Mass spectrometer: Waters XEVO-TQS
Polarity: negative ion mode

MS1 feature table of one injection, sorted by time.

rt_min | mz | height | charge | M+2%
8.36 | 160.006 | 9.0e6 | - | -
8.36 | 223.980 | 8.5e6 | - | -
8.39 | 249.978 | 1.2e7 | - | -
8.39 | 147.134 | 1.1e7 | - | -
8.39 | 226.670 | 1.0e7 | - | -
8.39 | 249.850 | 1.0e7 | - | -
8.39 | 226.926 | 9.9e6 | - | -
8.39 | 250.043 | 9.8e6 | - | -
8.39 | 159.878 | 9.6e6 | - | -
8.39 | 795.413 | 9.5e6 | - | -
8.39 | 224.428 | 8.9e6 | - | -
8.39 | 160.070 | 8.7e6 | - | -
8.43 | 795.093 | 1.4e7 | - | -
8.43 | 249.594 | 1.1e7 | - | -
8.43 | 249.658 | 1.1e7 | - | -
8.43 | 225.133 | 1.1e7 | - | -
8.43 | 695.156 | 1.1e7 | - | -
8.43 | 794.773 | 1.1e7 | - | -
8.43 | 794.965 | 1.0e7 | - | -
8.43 | 226.798 | 9.7e6 | - | -
8.43 | 247.289 | 8.5e6 | - | -
8.46 | 224.620 | 1.4e7 | - | -
8.46 | 136.888 | 1.3e7 | - | -
8.46 | 794.197 | 1.3e7 | - | -
8.46 | 794.261 | 1.3e7 | - | -
8.46 | 225.005 | 1.3e7 | - | -
8.46 | 795.157 | 1.2e7 | - | -
8.46 | 136.760 | 1.1e7 | - | -
8.46 | 226.542 | 1.1e7 | - | -
8.46 | 226.990 | 1.1e7 | - | -
8.46 | 225.069 | 1.1e7 | - | -
8.46 | 795.029 | 1.1e7 | - | -
8.46 | 226.734 | 1.0e7 | - | -
8.46 | 795.221 | 1.0e7 | - | -
8.46 | 831.072 | 1.0e7 | - | -
8.46 | 795.285 | 9.6e6 | - | -
8.46 | 794.068 | 9.3e6 | - | -
8.50 | 794.645 | 1.4e7 | - | -
8.50 | 224.941 | 1.3e7 | - | -
8.50 | 224.492 | 1.2e7 | - | -
